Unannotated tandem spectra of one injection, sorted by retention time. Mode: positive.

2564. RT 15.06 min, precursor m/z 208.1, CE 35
124.1:6 138.1:4 143.2:6 144.1:64 158.1:17 167.0:14 168.2:3 185.0:6 188.0:100 190.1:3

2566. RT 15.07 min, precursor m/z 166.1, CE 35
120.1:100 121.0:8 125.9:11 144.4:4 148.2:1 149.1:5 153.2:2

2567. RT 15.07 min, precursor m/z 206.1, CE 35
124.1:7 138.2:5 142.1:14 143.1:4 144.1:76 156.1:6 158.1:20 165.0:4 186.1:100 188.1:41

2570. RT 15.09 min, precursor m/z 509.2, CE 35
329.2:11 345.2:2 347.2:100 446.1:1 463.3:1 490.3:2 491.3:3 500.0:2 500.8:1

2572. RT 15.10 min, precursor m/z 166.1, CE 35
120.1:100 121.0:9 124.1:1 125.9:12 144.5:4 145.4:1 149.0:6 153.1:2

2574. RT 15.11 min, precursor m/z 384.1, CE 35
252.1:100 319.2:1 363.2:3 366.2:1

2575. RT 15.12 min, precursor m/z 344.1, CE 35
129.0:42 147.0:48 184.1:35 185.1:52 261.0:47 291.1:75 308.9:54 324.3:33 325.5:59 326.3:100

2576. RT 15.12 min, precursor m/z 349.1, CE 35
187.1:4 203.2:5 235.4:4 285.2:4 301.2:100 303.0:11 305.2:8 330.2:8 331.2:38 340.1:7

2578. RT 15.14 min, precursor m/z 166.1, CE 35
120.0:100 121.1:10 124.0:1 125.9:16 138.2:1 144.4:4 145.5:1 148.0:1 149.1:5 153.2:1

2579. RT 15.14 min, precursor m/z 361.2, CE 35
166.2:7 184.2:62 213.1:2 304.2:3 321.2:2 323.2:4 324.3:3 341.2:100 342.2:4 342.9:43

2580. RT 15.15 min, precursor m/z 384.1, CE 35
178.0:2 206.1:2 209.1:3 252.2:100 313.2:2 319.2:4 363.3:11 364.2:3 365.3:1 366.3:2

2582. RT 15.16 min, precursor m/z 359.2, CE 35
164.2:4 166.1:5 182.1:33 184.2:51 304.2:3 321.2:6 323.2:2 339.2:99 341.0:100 342.2:3

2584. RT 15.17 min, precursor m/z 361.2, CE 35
166.2:4 184.1:54 185.1:4 323.1:4 324.2:2 340.3:13 341.2:100 342.2:13 342.9:41 344.1:3

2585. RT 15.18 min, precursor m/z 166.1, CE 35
120.0:100 124.0:1 138.1:2 149.1:5

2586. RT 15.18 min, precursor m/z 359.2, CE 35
164.2:3 166.1:5 182.1:30 184.1:52 304.2:3 321.1:5 322.3:3 339.2:100 341.0:95 342.1:3

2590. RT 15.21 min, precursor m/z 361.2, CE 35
166.1:6 184.1:49 185.2:3 323.0:4 324.3:3 340.4:15 341.2:100 342.3:21 343.0:30 344.2:4

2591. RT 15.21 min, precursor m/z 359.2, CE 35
164.1:3 166.1:5 182.1:27 184.1:44 321.1:4 322.2:3 339.2:100 340.4:8 341.1:86 342.1:2

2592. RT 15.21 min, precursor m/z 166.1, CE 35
120.1:100 124.1:1 138.1:3 149.0:5

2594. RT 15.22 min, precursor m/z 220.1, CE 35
72.0:3 90.0:41 116.1:5 174.2:6 176.3:2 184.1:29 199.3:7 202.1:100 207.8:3 208.4:2

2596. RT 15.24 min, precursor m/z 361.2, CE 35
166.2:4 184.0:51 185.1:3 323.1:3 324.2:2 340.4:18 341.2:100 342.2:18 343.0:37 344.2:3

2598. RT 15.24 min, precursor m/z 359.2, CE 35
164.2:2 166.1:3 182.2:25 184.1:45 304.3:2 321.2:5 339.2:100 340.4:11 341.0:79 342.2:2

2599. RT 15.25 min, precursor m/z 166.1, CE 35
120.0:100 124.0:2 138.1:3 148.0:1 149.0:6

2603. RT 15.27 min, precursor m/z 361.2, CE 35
166.2:4 184.1:43 304.3:2 317.2:3 321.2:2 323.2:4 324.3:2 341.1:100 342.9:36 344.2:3

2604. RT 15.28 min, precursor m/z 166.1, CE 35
120.0:100 124.1:1 149.1:4

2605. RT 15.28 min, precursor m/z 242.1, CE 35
83.1:7 111.9:35 129.1:2 153.1:38 171.0:2 194.2:3 196.2:38 224.2:100 225.1:1

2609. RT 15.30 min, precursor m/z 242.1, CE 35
83.1:5 112.0:38 129.1:3 153.2:42 171.1:3 194.1:3 196.3:29 224.1:100 225.2:1 227.1:2

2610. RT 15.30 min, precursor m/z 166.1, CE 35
120.0:100 124.1:2 148.0:1 149.0:5

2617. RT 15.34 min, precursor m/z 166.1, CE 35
120.0:100 124.0:2 149.0:6

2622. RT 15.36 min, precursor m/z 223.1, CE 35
120.1:4 177.1:100 203.2:2 206.1:5

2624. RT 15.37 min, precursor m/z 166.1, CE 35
120.0:100 124.0:2 148.1:1 149.0:4

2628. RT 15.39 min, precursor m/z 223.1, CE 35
120.1:1 175.2:1 177.1:100 203.2:2 206.1:5

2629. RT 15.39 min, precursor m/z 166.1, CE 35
120.1:100 124.1:1 148.0:1 149.0:4

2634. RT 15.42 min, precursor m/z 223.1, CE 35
177.2:100 203.2:2 206.1:4

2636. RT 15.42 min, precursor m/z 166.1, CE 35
120.2:100 124.1:1 148.1:1 149.0:3

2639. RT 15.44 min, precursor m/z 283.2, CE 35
134.1:6 178.1:3 235.2:3 237.1:100

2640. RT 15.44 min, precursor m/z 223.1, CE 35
175.1:1 177.1:100 203.1:3 206.2:5

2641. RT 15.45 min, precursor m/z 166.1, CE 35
120.0:100 124.1:2 147.9:1 149.0:5

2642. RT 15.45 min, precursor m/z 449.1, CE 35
143.0:100 289.0:2 320.3:2 327.2:2 328.3:2 405.0:2 413.2:2 430.4:3 431.2:10 439.8:3

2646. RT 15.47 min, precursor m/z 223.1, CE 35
177.1:100 203.1:2 206.1:5

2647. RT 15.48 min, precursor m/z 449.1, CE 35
143.0:100 163.0:2 320.2:4 327.1:3 403.1:5 405.3:5 413.2:3 428.4:2 430.3:4 431.2:14

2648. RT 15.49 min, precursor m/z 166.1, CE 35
120.2:100 124.1:1 149.0:4

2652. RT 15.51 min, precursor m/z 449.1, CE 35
143.0:100 163.0:3 320.2:5 385.3:3 402.9:6 405.3:3 413.1:3 430.4:3 431.2:12 439.6:5

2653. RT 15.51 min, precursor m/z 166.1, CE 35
120.1:100 124.1:1 148.0:1 149.0:4

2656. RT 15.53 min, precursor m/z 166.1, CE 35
120.0:100 121.1:8 124.0:2 125.2:2 125.9:26 144.5:4 147.0:2 148.2:2 149.0:7 153.2:2

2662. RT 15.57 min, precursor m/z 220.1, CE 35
90.1:2 159.0:27 174.0:13 175.1:28 191.0:3 192.2:2 200.0:2 202.0:100 203.1:10 204.2:2

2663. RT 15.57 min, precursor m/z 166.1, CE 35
120.0:100 124.1:2 148.0:1 149.1:5

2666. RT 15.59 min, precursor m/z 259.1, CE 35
143.0:3 185.1:4 203.1:100 213.1:3 216.4:4 217.8:7 230.4:5 231.3:12 241.0:20 242.3:5

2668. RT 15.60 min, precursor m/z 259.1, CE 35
146.8:18 201.4:26 202.3:20 203.1:100 214.0:19 229.4:100 230.2:80 240.2:23 241.2:25 242.1:17

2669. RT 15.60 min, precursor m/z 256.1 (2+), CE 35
200.2:19 219.1:1 228.1:100 228.8:1 335.1:10 338.9:3 394.8:11

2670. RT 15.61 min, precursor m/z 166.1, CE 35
120.1:100 124.0:1 148.1:1 149.0:4

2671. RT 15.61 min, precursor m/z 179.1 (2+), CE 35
107.1:7 130.6:3 133.1:5 137.1:3 151.1:13 158.5:100 159.1:3 161.1:16 162.1:8 167.2:63

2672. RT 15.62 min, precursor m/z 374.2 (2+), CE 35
200.2:6 228.1:19 256.1:100 257.0:1 335.0:5 346.1:4 394.7:2

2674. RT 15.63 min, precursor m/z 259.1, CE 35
147.0:14 202.2:11 203.1:93 229.8:100 230.6:11 240.1:11 241.0:24 242.2:11 243.1:11 250.9:10

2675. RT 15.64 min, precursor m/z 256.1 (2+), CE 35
200.1:20 219.2:1 228.1:100 335.1:9 338.9:2 394.2:1 394.8:10

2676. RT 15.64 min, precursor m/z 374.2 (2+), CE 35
200.2:7 228.1:22 256.1:100 257.0:1 335.1:4 346.0:4 394.7:2

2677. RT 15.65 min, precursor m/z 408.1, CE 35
130.1:2 160.2:27 322.2:19 364.3:100 390.3:5

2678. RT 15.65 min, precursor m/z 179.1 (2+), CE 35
107.1:11 130.5:5 133.1:9 137.1:5 145.1:5 151.1:19 158.5:100 161.1:27 162.1:16 167.2:62

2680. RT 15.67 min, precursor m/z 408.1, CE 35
130.1:2 160.1:32 161.1:3 288.3:2 322.3:22 323.3:4 364.2:100 365.3:19 389.2:2 390.2:4

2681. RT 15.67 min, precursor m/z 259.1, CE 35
203.2:100 213.2:5 217.2:5 218.0:4 230.5:5 231.2:11 241.1:21 242.1:8 245.2:3 250.0:3

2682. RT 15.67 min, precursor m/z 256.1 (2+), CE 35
200.1:19 219.2:1 228.2:100 238.3:1 335.0:10 338.8:3 394.7:12

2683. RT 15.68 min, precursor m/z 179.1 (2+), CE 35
107.1:9 130.6:5 133.0:9 137.1:5 151.1:22 158.5:100 159.2:5 161.1:23 162.1:14 167.2:64

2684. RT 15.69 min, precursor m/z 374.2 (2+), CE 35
195.0:2 200.1:5 228.1:17 256.2:100 335.1:4 346.0:4 356.3:7 357.3:2 364.5:3 394.9:3

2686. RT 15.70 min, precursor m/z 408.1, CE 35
130.1:2 160.1:33 161.2:3 322.2:20 323.3:4 364.2:100 365.2:20 389.1:3 390.2:6 391.3:2

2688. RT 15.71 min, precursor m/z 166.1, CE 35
120.1:100 124.0:2 148.1:1 149.1:3

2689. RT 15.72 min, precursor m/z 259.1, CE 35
199.3:36 203.1:86 212.9:13 217.2:14 218.1:20 231.2:19 236.0:14 241.1:100 242.2:82 249.7:14

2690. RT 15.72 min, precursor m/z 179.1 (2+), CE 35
107.0:35 133.1:25 137.1:19 147.0:13 151.0:43 158.4:100 161.1:75 162.0:42 166.8:14 167.5:52

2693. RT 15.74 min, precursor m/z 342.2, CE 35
117.2:2 135.0:100 162.9:2 286.1:2 296.5:4 297.2:2 310.1:2 324.0:10 325.0:4 333.1:2

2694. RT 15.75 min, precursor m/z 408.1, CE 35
130.1:2 160.1:27 322.3:20 346.2:1 364.2:100 390.1:8 399.1:1

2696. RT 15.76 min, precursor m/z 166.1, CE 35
120.1:100 124.1:3 125.1:1 145.3:1 148.1:1 149.1:5

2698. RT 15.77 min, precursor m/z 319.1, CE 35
157.1:100 158.1:11 187.2:5 274.4:4 299.2:13 300.2:12 301.2:16 302.2:19 303.2:5 319.0:7

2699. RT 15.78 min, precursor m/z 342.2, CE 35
117.1:3 135.2:100 296.4:3 324.3:3

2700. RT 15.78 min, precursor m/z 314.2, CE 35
117.0:2 135.0:100 201.1:1 295.5:3 296.7:34

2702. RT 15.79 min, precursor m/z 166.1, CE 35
120.1:100 124.1:2 148.0:1 149.0:6

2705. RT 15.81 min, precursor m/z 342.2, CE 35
117.1:2 135.1:100 296.4:1 297.1:1 324.2:2 325.1:1

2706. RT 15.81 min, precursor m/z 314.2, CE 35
117.1:2 135.1:100 295.9:7 296.8:29

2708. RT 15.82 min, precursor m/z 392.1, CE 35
126.1:4 127.0:1 144.0:100 145.1:18 306.1:44 307.2:17 348.2:14 349.3:5 374.1:8 375.2:5

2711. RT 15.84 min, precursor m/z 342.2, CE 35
117.1:2 135.1:100 296.5:3 297.5:1 324.2:1

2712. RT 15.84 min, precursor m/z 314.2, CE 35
117.0:2 135.1:100 295.6:3 296.8:33

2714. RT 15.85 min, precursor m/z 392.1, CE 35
126.0:4 127.1:2 144.0:100 145.1:39 306.2:37 307.2:38 348.2:10 349.3:15 374.2:6 375.1:10

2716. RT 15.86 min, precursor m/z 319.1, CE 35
156.2:6 157.1:100 158.1:8 185.1:7 201.0:3 249.2:3 300.2:5 301.1:3 302.3:3 318.8:6

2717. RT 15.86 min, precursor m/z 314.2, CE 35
117.1:2 135.0:100 295.5:2 296.7:36

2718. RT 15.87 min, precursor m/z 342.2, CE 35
117.1:2 135.1:100 296.5:3 324.2:1

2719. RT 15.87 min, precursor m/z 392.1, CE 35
126.0:4 127.0:2 144.1:100 145.0:30 306.2:37 307.2:30 348.1:10 349.2:11 374.3:5 375.3:6

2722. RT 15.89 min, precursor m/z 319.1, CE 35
157.1:100 158.1:7 185.1:8 201.2:5 273.1:3 300.4:5 301.2:6 302.2:5 309.8:4 319.2:4

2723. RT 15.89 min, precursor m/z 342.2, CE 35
117.1:3 135.1:100 296.2:2 296.9:1 324.2:3

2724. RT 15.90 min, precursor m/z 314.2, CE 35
117.2:2 135.1:100 295.2:2 295.8:1 296.7:35

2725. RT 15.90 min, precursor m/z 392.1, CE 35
126.0:4 127.1:3 144.1:100 145.1:45 306.1:32 307.2:47 348.2:6 349.3:18 374.2:3 375.3:12

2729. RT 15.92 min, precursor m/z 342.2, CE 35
117.1:2 135.1:100 283.7:2 296.2:3 297.2:2 298.4:3 322.2:2 324.2:10 325.2:5 333.9:2

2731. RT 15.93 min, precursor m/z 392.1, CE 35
126.0:4 144.0:100 145.0:12 306.1:47 307.1:11 348.1:16 349.2:4 374.2:10 375.1:3

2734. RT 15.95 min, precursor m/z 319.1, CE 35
156.1:29 157.1:100 201.2:36 273.1:15 299.2:12 300.2:27 301.2:25 302.3:24 309.0:12 310.5:14

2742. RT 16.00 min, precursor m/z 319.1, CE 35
157.0:100 201.1:8 257.1:13 273.1:32 276.2:8 290.7:13 300.5:11 301.3:32 302.4:14 309.9:12

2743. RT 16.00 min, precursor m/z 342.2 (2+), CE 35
135.1:12 283.8:100 297.8:50 319.5:13 324.2:18 333.6:11 473.4:32 481.3:10 586.5:12 594.4:14

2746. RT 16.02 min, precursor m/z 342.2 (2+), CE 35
283.7:100 284.4:38 297.8:71 319.5:15 323.3:47 324.3:21 325.2:56 473.4:36 586.5:15 594.4:13

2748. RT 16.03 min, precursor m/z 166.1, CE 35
120.0:100 124.1:2 145.3:1 148.0:1 149.0:5

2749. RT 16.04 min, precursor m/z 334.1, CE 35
148.2:19 154.2:20 172.1:52 180.1:73 221.1:100 263.2:56 281.1:77 316.1:67 317.0:24 325.4:28

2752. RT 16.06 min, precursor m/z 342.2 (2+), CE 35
283.9:100 297.7:44 298.4:10 323.2:39 324.3:20 325.3:43 473.4:28 481.3:11 586.5:11 594.4:10

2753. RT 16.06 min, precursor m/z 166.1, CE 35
120.1:100 124.0:2 125.1:1 145.3:1 148.1:1 149.0:5

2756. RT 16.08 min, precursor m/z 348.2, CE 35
113.0:3 144.2:15 189.1:10 217.1:86 227.3:3 233.2:3 312.1:5 328.2:3 330.2:100 331.1:3

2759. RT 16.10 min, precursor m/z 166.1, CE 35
120.1:100 124.0:2 145.4:1 148.1:1 149.1:4

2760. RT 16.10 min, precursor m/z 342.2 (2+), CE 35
135.1:17 283.9:100 297.6:48 298.3:15 319.5:16 322.1:16 324.2:31 325.1:20 334.0:13 473.4:29

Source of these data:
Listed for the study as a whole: Medicago truncatula, blank sample
MS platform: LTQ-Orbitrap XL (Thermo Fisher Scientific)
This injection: organism: Medicago truncatula; cultivar: Jemalong A17; tissue: shoot; treatment: 18O-labeled
Study: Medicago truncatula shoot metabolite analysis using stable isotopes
